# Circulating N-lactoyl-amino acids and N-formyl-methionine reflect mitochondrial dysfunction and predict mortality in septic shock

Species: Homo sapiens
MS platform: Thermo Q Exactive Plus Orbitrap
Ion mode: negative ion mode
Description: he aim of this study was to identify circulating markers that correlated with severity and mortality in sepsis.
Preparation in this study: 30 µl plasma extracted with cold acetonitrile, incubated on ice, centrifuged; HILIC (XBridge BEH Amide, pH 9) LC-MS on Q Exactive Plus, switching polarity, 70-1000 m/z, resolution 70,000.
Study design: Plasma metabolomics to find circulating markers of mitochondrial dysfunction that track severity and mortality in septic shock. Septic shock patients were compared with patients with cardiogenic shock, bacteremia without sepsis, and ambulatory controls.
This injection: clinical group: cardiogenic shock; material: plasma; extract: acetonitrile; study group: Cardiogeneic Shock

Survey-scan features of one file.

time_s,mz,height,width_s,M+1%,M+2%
198,252.979,4.0e4,7,-,-
199,263.064,8.5e5,10,-,-
199,193.062,8.0e5,9,10,-
199,217.027,7.7e5,10,12,32
199,311.078,3.5e5,10,-,-
199,261.087,3.4e5,7,-,-
199,480.224,3.0e5,7,-,-
199,410.058,2.9e5,10,-,-
199,195.103,2.5e5,10,-,-
199,162.023,2.5e5,15,-,-
199,222.077,2.3e5,12,-,-
199,188.093,2.2e5,14,-,-
199,371.105,1.9e5,15,-,-
199,374.082,1.9e5,14,-,-
199,362.065,1.9e5,8,-,-
199,142.015,1.8e5,14,-,-
199,225.064,1.7e5,7,-,-
199,347.054,1.5e5,7,-,-
199,267.135,1.5e5,15,-,-
199,172.098,1.5e5,10,-,-
199,268.065,1.4e5,10,-,-
199,197.022,1.3e5,12,-,-
199,294.993,1.3e5,13,-,-
199,329.153,1.2e5,13,-,-
199,231.028,1.2e5,9,-,-
199,214.997,1.1e5,12,-,-
199,147.030,1.1e5,54,-,-
199,169.834,1.1e5,16,-,-
199,270.798,1.1e5,9,-,-
199,524.169,1.0e5,9,-,-
199,243.027,1.0e5,9,-,-
199,140.047,9.7e4,18,-,-
199,343.995,9.7e4,16,-,-
199,145.014,9.4e4,14,-,-
199,267.992,9.0e4,9,-,-
199,219.037,8.8e4,12,-,-
199,512.269,8.1e4,6,-,-
199,134.865,7.8e4,14,-,-
199,90.010,7.1e4,44,-,-
199,255.822,7.0e4,14,-,-
199,297.091,6.8e4,15,-,-
199,226.031,6.6e4,7,-,-
199,445.208,6.5e4,9,-,-
199,327.072,6.3e4,10,-,-
199,364.062,5.8e4,6,-,-
199,333.039,5.7e4,6,-,-
199,173.057,4.6e4,7,-,-
199,484.284,4.4e4,8,-,-
200,197.046,6.1e5,11,-,-
200,135.045,5.0e5,9,-,-
200,163.040,4.6e5,7,-,-
200,198.059,4.3e5,8,-,-
200,430.151,3.6e5,12,14,-
200,258.992,3.5e5,13,-,-
200,167.002,3.3e5,16,-,-
200,526.248,2.9e5,8,34,-
200,208.061,2.2e5,14,-,-
200,443.257,2.1e5,15,27,34
200,671.063,1.8e5,19,28,-
200,158.939,1.7e5,15,-,-
200,166.835,1.7e5,12,-,-
200,222.968,1.7e5,11,-,-
200,201.035,1.6e5,6,-,-
200,161.009,1.6e5,15,-,-
200,383.135,1.4e5,10,-,-
200,490.209,1.4e5,14,-,-
200,361.151,1.0e5,12,-,-
200,330.092,1.0e5,10,-,-
200,433.236,1.0e5,11,-,-
200,266.804,9.9e4,12,-,-
200,224.002,9.2e4,9,-,-
200,466.127,9.2e4,10,-,-
200,234.036,9.0e4,6,-,-
200,273.057,7.7e4,15,-,-
200,363.076,7.4e4,13,-,-
200,119.050,6.9e4,7,-,-
200,623.344,6.6e4,7,-,-
200,515.286,6.5e4,9,-,-
200,278.975,5.8e4,24,-,-
200,291.083,5.2e4,9,-,-
200,275.982,5.2e4,14,-,-
200,158.847,5.0e4,23,-,-
200,389.182,4.9e4,13,-,-
200,269.176,4.9e4,7,-,-
200,162.049,4.1e4,9,-,-
201,476.194,8.8e5,11,25,-
201,208.935,7.6e5,11,-,-
201,162.842,5.4e5,11,-,-
201,164.840,4.8e5,11,-,-
201,220.971,3.7e5,14,-,-
201,200.034,3.4e5,8,-,-
201,276.978,1.9e5,13,-,-
201,552.129,1.8e5,13,-,-
201,93.002,1.5e5,11,-,-
201,130.957,1.4e5,44,-,-
201,132.868,1.3e5,47,-,-
201,386.065,1.3e5,16,-,-
201,271.041,1.2e5,14,-,-
201,202.032,1.2e5,7,-,-
201,134.038,1.2e5,8,-,-
201,168.832,1.1e5,11,-,-
201,357.159,1.1e5,15,-,-
201,95.014,7.7e4,16,-,-
201,411.202,7.4e4,13,-,-
201,250.982,7.3e4,12,-,-
201,373.102,7.3e4,16,-,-
201,200.986,7.1e4,13,-,-
201,209.934,6.8e4,9,-,-
201,161.842,6.7e4,12,-,-
201,487.923,6.5e4,9,-,-
201,184.038,6.4e4,5,-,-
201,567.318,5.5e4,18,-,-
201,457.236,5.3e4,8,-,-
201,249.088,4.4e4,11,-,-
202,84.951,4.4e5,5,-,-
202,252.942,3.6e5,22,-,-
202,210.932,3.0e5,8,-,-
202,495.296,2.2e5,12,29,-
202,367.055,2.0e5,8,-,-
202,332.916,1.8e5,14,-,-
202,254.939,1.3e5,28,-,-
202,509.276,1.2e5,13,-,-
202,329.923,1.0e5,17,-,-
202,348.090,1.0e5,7,-,-
202,277.090,9.6e4,7,-,-
202,234.931,8.7e4,19,-,-
202,314.905,8.3e4,19,-,-
202,251.945,8.0e4,19,-,-
202,736.939,7.6e4,8,-,-
202,220.062,6.9e4,9,-,-
202,331.078,6.7e4,8,-,-
202,176.961,6.3e4,9,-,-
202,351.039,6.0e4,6,-,-
204,330.919,4.0e5,21,-,-
204,346.092,3.9e5,8,-,-
204,310.116,2.8e5,7,-,-
204,282.052,1.5e5,8,-,-
204,253.019,1.1e5,12,-,-
204,323.054,7.0e4,6,-,-
204,70.265,5.9e4,7,-,-
205,185.022,5.1e5,13,-,-
205,276.055,2.0e5,11,-,-
205,305.099,1.4e5,9,-,-
205,367.966,1.4e5,8,34,-
205,431.145,1.2e5,12,-,-
205,385.028,1.1e5,8,-,-
205,172.958,7.4e4,19,-,-
205,158.119,4.7e4,8,-,-
206,516.145,1.9e5,7,28,-
206,187.019,1.6e5,13,-,-
206,195.010,1.1e5,8,-,-
206,250.945,4.3e4,18,-,-
206,134.074,3.8e4,5,-,-
207,114.031,3.7e5,10,-,-
207,193.013,3.3e5,10,-,-
207,97.005,2.2e5,11,-,-
207,248.024,1.3e5,11,-,-
207,158.034,6.3e4,8,-,-
207,162.042,6.2e4,10,-,-
207,94.030,5.3e4,10,-,-
207,286.912,4.7e4,15,-,-
207,140.010,4.4e4,7,-,-
207,337.168,4.0e4,10,-,-
208,137.036,3.9e5,10,-,-
208,257.078,3.4e5,10,-,-
208,155.046,1.7e5,22,-,-
208,329.099,5.1e4,6,-,-
208,200.951,4.6e4,18,-,-
208,269.078,4.6e4,7,-,-
208,291.136,4.1e4,5,-,-
210,293.055,4.1e5,10,11,33
210,240.065,6.7e4,10,-,-
210,944.012,4.3e4,12,-,-
211,276.932,1.1e5,18,-,-
212,619.289,5.0e5,5,30,-
212,151.040,2.1e5,29,-,-
212,521.276,1.9e5,6,-,-
212,599.321,1.7e5,5,-,-
212,411.108,7.8e4,7,-,-
212,520.165,6.0e4,5,-,-
212,232.925,5.6e4,15,-,-
212,694.666,4.1e4,11,-,-
213,198.954,7.5e5,20,-,-
213,258.921,2.3e5,21,-,-
213,597.305,1.3e5,5,-,-
213,301.120,1.2e5,10,32,-
213,349.096,6.5e4,8,-,-
213,257.925,6.4e4,15,-,-
213,239.060,6.0e4,8,-,-
213,944.511,4.5e4,8,-,-
213,259.921,4.5e4,14,-,-
213,152.058,3.9e4,6,-,-
213,296.100,3.8e4,11,-,-
214,80.965,2.6e5,5,-,-
214,595.289,1.8e5,5,-,-
214,519.260,1.7e5,5,-,-
214,332.077,1.2e5,6,-,-
214,433.162,1.0e5,5,-,-
214,199.954,8.8e4,24,-,-
214,344.157,6.5e4,6,-,-
